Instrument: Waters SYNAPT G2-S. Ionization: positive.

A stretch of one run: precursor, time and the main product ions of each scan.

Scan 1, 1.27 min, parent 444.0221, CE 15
69.9998(22)
102.0295(52)
112.9461(19)
115.9097(22)
119.0760(29)
125.9595(32)
146.9986(44)
147.0662(32)
179.0521(20)
215.0561(19)
224.0808(35)
247.1222(19)
252.1500(35)
272.6954(27)
275.7643(31)
284.1269(23)
325.7357(44)
331.6560(31)
332.6929(45)
356.1564(23)
387.1631(68)
388.1494(100)
389.1477(29)
400.3871(35)
404.8042(33)
426.2800(19)
428.3312(40)
429.9657(25)

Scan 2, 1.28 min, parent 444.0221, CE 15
123.0173(17)
123.0353(10)
158.9536(9)
164.8376(20)
165.0790(7)
165.1247(5)
183.0882(5)
189.0434(12)
202.1632(6)
222.1301(25)
223.0254(9)
231.0197(8)
242.0669(9)
243.7652(13)
285.0229(5)
298.0869(10)
325.6520(37)
341.0672(8)
342.0204(6)
343.0802(26)
381.3057(10)
386.8725(11)
387.1646(100)
388.1446(38)
388.1540(18)
406.9432(17)
414.0728(16)
440.7563(10)

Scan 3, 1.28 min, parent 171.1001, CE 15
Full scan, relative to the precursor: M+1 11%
75.9075(57)
96.9149(59)
106.0837(72)
111.0832(100)
111.1351(33)
125.0943(30)
125.1001(47)
125.8365(24)
145.9206(46)
171.1040(19)

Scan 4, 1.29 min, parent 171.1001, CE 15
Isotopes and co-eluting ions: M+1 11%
84.0772(72)
108.0742(100)
125.0955(30)
126.0911(44)
126.1022(30)
134.9823(50)
171.0975(52)
171.1028(18)

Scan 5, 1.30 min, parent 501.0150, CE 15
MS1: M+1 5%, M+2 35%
76.0580(26)
137.1035(27)
156.9512(57)
160.9448(41)
191.1405(43)
200.1613(100)
203.0923(91)
205.0235(30)
207.9220(43)
217.9579(38)
232.7494(48)
233.7342(26)
275.2395(49)
286.0789(74)
286.1911(23)
296.3712(26)
297.1971(24)
356.7676(46)
382.3334(29)
384.9275(30)
385.9386(36)
406.3793(32)
409.8718(51)
416.2772(26)
429.9224(41)
452.9468(34)
485.7921(27)
487.3230(32)

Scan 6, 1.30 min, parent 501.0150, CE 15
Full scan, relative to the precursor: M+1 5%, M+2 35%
108.0376(41)
121.0233(14)
177.0950(8)
179.0258(20)
189.0433(12)
245.1290(51)
266.1016(16)
278.1304(14)
280.1345(6)
325.2697(20)
342.9831(15)
373.0224(30)
408.4200(100)
409.1288(10)
428.0870(22)
437.3867(40)
444.4196(12)
448.4833(28)
474.4901(19)

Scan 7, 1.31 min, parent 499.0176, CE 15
56.9435(53)
80.0355(20)
140.0213(67)
156.1353(19)
223.7951(25)
238.9216(15)
276.2912(24)
291.1007(21)
294.1110(29)
301.0004(26)
307.9448(19)
313.0157(23)
353.6765(21)
404.7254(17)
410.8368(29)
411.3711(20)
414.9790(17)
417.2082(16)
421.1008(27)
421.7318(25)
422.4807(19)
424.9555(28)
434.6874(16)
444.1671(19)
447.4930(19)
461.9684(100)
466.4653(26)
485.2213(43)

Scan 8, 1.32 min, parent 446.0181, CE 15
147.0686(9)
164.0949(16)
189.0434(9)
222.1332(74)
223.1350(21)
224.0759(10)
248.1093(9)
250.1254(11)
261.1550(11)
263.1691(10)
309.9196(21)
359.8868(19)
370.1371(14)
376.6750(10)
381.2017(11)
387.1646(38)
387.1723(35)
388.1450(100)
388.1574(41)
388.1674(12)
389.1413(10)
389.1510(27)
390.1600(10)
392.7493(10)
404.6873(18)
404.9246(9)
427.7621(30)
433.7946(16)

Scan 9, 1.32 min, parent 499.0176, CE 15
110.0537(63)
153.0952(24)
191.0847(24)
206.1196(22)
224.0759(41)
287.7937(76)
307.0547(53)
333.7648(75)
441.2650(100)
462.8151(63)
471.5559(53)

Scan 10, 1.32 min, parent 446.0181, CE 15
76.0333(6)
121.0887(9)
157.0882(6)
164.0951(7)
165.0790(19)
166.1975(7)
177.1236(6)
192.0894(6)
193.1841(11)
203.1032(8)
204.1200(8)
215.0544(14)
222.1320(9)
223.1347(17)
242.0685(8)
249.1396(21)
261.0461(6)
276.9139(7)
278.8752(6)
304.1418(22)
336.9500(20)
367.3592(7)
370.6858(9)
376.0296(6)
387.1640(85)
388.1488(100)
389.1423(24)
407.2920(9)

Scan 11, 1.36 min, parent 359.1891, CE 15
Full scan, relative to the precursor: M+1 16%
79.0490(37)
99.0753(88)
106.8830(55)
119.8820(37)
123.0704(29)
125.0968(55)
128.0625(33)
151.1195(60)
152.0656(29)
166.0718(45)
171.1805(31)
183.0686(24)
197.1916(31)
209.0999(46)
220.0934(36)
236.1108(70)
254.1125(30)
254.1224(85)
255.1189(83)
282.1062(37)
282.1158(72)
286.3045(92)
299.1405(31)
300.1198(69)
300.1275(25)
320.0157(33)
337.9237(31)
359.1923(100)

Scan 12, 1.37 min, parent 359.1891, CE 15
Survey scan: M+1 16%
79.0488(13)
81.0648(14)
95.0788(29)
125.1019(23)
134.0871(20)
141.0774(45)
153.0296(23)
168.0907(19)
179.1053(22)
180.0504(49)
187.0322(32)
204.0919(15)
205.7694(50)
208.1189(57)
210.1251(20)
224.1172(17)
236.1080(51)
238.1217(14)
254.1172(54)
254.1240(37)
282.1113(47)
283.0856(52)
300.1193(100)
301.1199(16)
301.1289(52)
329.3977(22)
355.9600(41)
359.1898(100)

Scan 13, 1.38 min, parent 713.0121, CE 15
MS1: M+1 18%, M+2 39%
60.0643(4)
88.0578(4)
90.0555(4)
105.0830(5)
141.0568(7)
149.9022(5)
177.0302(93)
179.0265(100)
181.0206(12)
181.0249(33)
194.0648(4)
232.0238(6)
234.0213(4)
273.7099(5)
285.0247(36)
287.0222(25)
321.9919(6)
336.0241(10)
338.0244(80)
339.0165(5)
340.0151(18)
340.0209(55)
340.3008(4)
341.0154(6)
342.0176(22)
377.0228(5)
393.0197(11)
607.0204(8)

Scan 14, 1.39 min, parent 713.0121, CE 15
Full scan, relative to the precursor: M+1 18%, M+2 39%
88.0567(3)
141.0559(4)
143.0546(3)
177.0302(44)
179.0276(100)
181.0208(6)
181.0247(19)
181.9845(3)
191.8255(3)
192.1814(3)
196.0565(5)
232.0261(7)
234.0235(7)
283.0256(7)
285.0251(15)
286.0223(6)
287.0222(17)
289.0216(7)
336.0276(12)
338.0236(33)
339.0276(6)
340.0209(34)
342.0122(8)
342.0206(16)
367.0033(4)
383.2870(5)
393.0195(4)
395.0143(6)

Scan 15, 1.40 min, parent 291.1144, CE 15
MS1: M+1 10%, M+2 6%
62.0104(28)
76.0954(7)
125.0980(100)
126.0047(12)
126.1035(12)
132.9178(37)
136.9621(6)
138.0462(9)
153.0235(13)
154.1405(32)
171.1029(25)
172.1050(15)
188.0320(7)
189.0428(36)
191.0676(6)
207.0531(7)
218.2003(11)
232.9697(7)
238.0915(19)
244.9993(10)
245.2464(20)
250.0096(13)
256.7868(16)
262.8567(24)
274.1223(9)
279.1094(7)
282.3315(15)
291.1172(10)

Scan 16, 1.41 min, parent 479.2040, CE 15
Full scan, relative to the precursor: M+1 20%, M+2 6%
83.0810(25)
123.0719(25)
125.0894(11)
127.1262(8)
134.8617(10)
166.0718(8)
180.0485(7)
192.0879(16)
208.1161(14)
236.1091(19)
237.1177(9)
247.9234(9)
254.1147(8)
282.1133(21)
282.7661(10)
283.0821(11)
332.0904(11)
364.0408(8)
378.9436(9)
398.8261(14)
402.1299(12)
403.1212(8)
420.0262(7)
420.1365(99)
421.1375(16)
423.2080(7)
429.0372(17)
479.2078(100)

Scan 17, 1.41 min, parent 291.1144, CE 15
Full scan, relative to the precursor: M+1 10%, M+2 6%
69.0668(15)
81.0648(9)
83.0555(6)
84.0734(9)
94.0654(6)
108.0750(5)
109.0547(7)
125.0981(100)
127.0871(6)
128.0955(14)
141.0254(14)
145.0348(31)
171.1010(22)
172.1036(4)
189.0449(15)
200.1086(10)
201.9370(4)
209.1292(9)
214.0363(8)
232.0910(4)
233.1114(5)
265.2179(6)
275.0482(5)
276.3359(8)
291.1167(25)

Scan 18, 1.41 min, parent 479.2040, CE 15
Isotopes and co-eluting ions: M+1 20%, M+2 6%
78.9804(10)
83.0796(34)
95.1211(9)
147.1216(16)
151.0624(37)
154.0434(11)
192.1269(27)
208.1207(11)
236.1097(22)
254.1167(45)
282.1125(30)
282.1172(12)
282.1519(9)
333.0305(9)
350.6644(12)
360.1657(15)
374.1380(18)
397.8819(14)
402.1148(12)
402.1277(17)
416.3395(16)
418.1530(21)
420.1358(51)
433.3392(16)
443.7653(17)
448.1221(9)
450.7029(17)
479.2081(100)

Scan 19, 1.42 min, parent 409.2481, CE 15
58.0378(8)
85.9360(12)
120.0696(8)
122.0852(11)
127.8619(9)
142.8768(7)
173.0835(8)
176.1299(8)
178.1092(14)
191.1444(7)
192.1269(12)
193.1126(11)
218.1501(14)
220.1163(8)
246.1402(11)
247.1244(12)
265.1115(9)
272.9873(10)
293.1265(7)
301.2476(10)
320.2311(7)
350.1808(69)
351.1632(100)
351.1863(16)
352.1674(24)
354.1715(8)
358.9756(14)
377.3711(14)

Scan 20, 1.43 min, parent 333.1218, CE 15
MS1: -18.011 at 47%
71.9099(4)
81.0176(6)
81.0578(13)
85.0784(6)
98.0903(12)
122.0864(6)
123.0725(5)
125.0982(100)
126.1039(5)
128.0995(8)
147.1509(5)
152.0989(14)
157.0882(7)
169.0238(11)
171.1032(9)
188.1158(4)
193.1978(14)
205.0765(4)
208.9380(6)
220.0448(7)
231.0604(11)
245.0824(5)
288.1527(7)
291.1150(32)
293.9056(5)
295.1434(5)
299.0392(4)
333.1227(5)

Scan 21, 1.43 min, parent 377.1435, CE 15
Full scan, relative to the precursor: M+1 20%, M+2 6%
95.0639(14)
108.0725(23)
125.0975(100)
145.8748(30)
146.0739(10)
171.1018(51)
176.0932(19)
211.1268(26)
228.0818(13)
231.1152(16)
239.1245(41)
241.9442(10)
254.1194(14)
257.1320(75)
259.0332(20)
261.1129(10)
268.9508(10)
269.1156(14)
287.0000(12)
291.1097(49)
307.9517(24)
311.0691(11)
321.1176(10)
330.2876(34)
343.1302(14)
359.1316(55)
361.1899(10)
377.1416(83)

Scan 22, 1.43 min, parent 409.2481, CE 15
69.0293(13)
96.0721(16)
108.0716(30)
135.0808(8)
148.0972(10)
177.1271(10)
178.1335(16)
190.0426(11)
192.1188(14)
193.1190(15)
209.0991(8)
220.1316(8)
222.0978(13)
265.1312(12)
266.1171(10)
267.3345(14)
293.1290(12)
331.6802(9)
350.1819(100)
351.1655(85)
351.1804(38)
352.1661(19)
353.1757(43)
354.1491(11)
354.1604(23)
354.1784(13)
357.0606(8)
358.1043(12)

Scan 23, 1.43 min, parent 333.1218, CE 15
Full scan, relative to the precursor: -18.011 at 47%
55.0504(4)
81.0665(10)
84.0753(17)
97.0710(6)
108.0766(12)
110.0765(5)
111.0738(9)
125.0980(100)
126.1035(5)
171.0973(13)
171.1058(6)
172.1007(4)
180.0889(6)
185.0593(3)
189.0484(27)
207.0204(11)
208.9901(4)
213.1002(9)
249.0694(3)
290.7927(6)
291.1073(11)
291.1140(22)
291.1201(7)
292.1157(6)
301.0981(13)
318.1190(9)
333.1222(30)

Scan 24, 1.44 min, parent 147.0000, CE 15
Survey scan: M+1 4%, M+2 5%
60.5459(100)
61.3701(45)
70.5134(39)
72.7142(21)
75.2330(28)
83.3848(12)
89.3665(26)
92.3642(21)
96.7949(41)
96.9455(17)
97.3750(15)
101.7788(14)
104.5343(20)
122.7008(52)
124.5177(39)
130.0792(19)
144.9566(18)

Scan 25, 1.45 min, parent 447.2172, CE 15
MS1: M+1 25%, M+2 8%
69.0649(4)
95.0661(4)
108.0733(6)
131.0604(5)
164.0923(6)
164.8349(4)
165.0797(8)
184.0889(4)
195.1075(5)
199.0633(3)
222.1325(44)
223.1342(8)
224.0806(14)
249.1424(4)
267.1510(8)
268.1369(11)
313.9929(4)
340.0339(4)
387.1621(15)
387.1727(4)
388.1476(100)
388.1701(10)
389.1477(17)
389.1595(9)
390.1496(7)
391.1447(5)
409.1208(4)
447.2153(7)

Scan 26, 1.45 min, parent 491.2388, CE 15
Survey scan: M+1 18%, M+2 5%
117.1296(7)
137.0857(5)
146.9971(5)
163.0997(5)
175.1013(8)
178.1118(8)
191.0896(4)
194.2350(6)
222.0494(5)
223.0289(8)
258.1308(7)
266.1554(12)
276.1349(6)
281.1279(4)
294.1457(13)
312.1557(13)
314.8923(7)
325.1219(4)
374.1133(7)
407.0652(6)
414.1556(6)
431.1514(10)
432.1699(100)
433.0142(5)
433.1730(40)
433.9128(7)
434.7106(10)
491.2412(6)

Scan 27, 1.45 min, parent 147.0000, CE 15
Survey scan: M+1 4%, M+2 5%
104.5825(100)
135.0979(40)

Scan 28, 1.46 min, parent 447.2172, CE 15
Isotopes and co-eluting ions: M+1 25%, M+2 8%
87.9801(5)
109.0198(5)
123.0354(7)
136.1051(8)
143.1086(8)
163.1071(5)
165.0763(9)
165.0810(6)
216.0586(5)
222.1317(43)
236.2435(7)
250.1238(4)
252.0553(7)
268.1338(9)
290.1706(5)
308.2354(5)
370.1413(6)
387.1564(9)
387.1630(31)
388.1463(100)
388.1599(27)
388.1667(18)
388.1758(8)
389.1484(35)
390.1495(11)
390.1665(6)
431.8236(6)
447.2193(26)

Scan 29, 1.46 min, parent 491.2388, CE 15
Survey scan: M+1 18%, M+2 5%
121.0935(9)
133.0544(8)
138.0806(10)
147.1060(9)
168.0276(17)
168.0533(7)
181.1065(8)
202.1059(6)
214.8203(9)
219.0832(13)
237.7303(6)
259.0982(6)
276.1379(9)
286.0899(8)
294.1488(26)
312.9576(6)
338.7715(7)
343.3659(12)
386.8939(6)
415.1569(5)
432.1669(100)
433.1709(54)
434.6897(6)
435.1651(12)
435.1808(6)
450.9073(17)
486.3904(6)
491.2377(33)

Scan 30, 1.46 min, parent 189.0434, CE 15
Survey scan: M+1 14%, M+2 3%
60.9848(15)
70.0327(20)
77.0037(20)
96.9977(100)
103.0153(29)
104.9119(36)
123.0373(38)
125.0477(11)
146.9977(33)
147.0015(57)
148.0025(15)
157.1861(32)
161.0536(39)
165.8042(21)
166.9596(30)
183.1461(14)
185.8406(22)
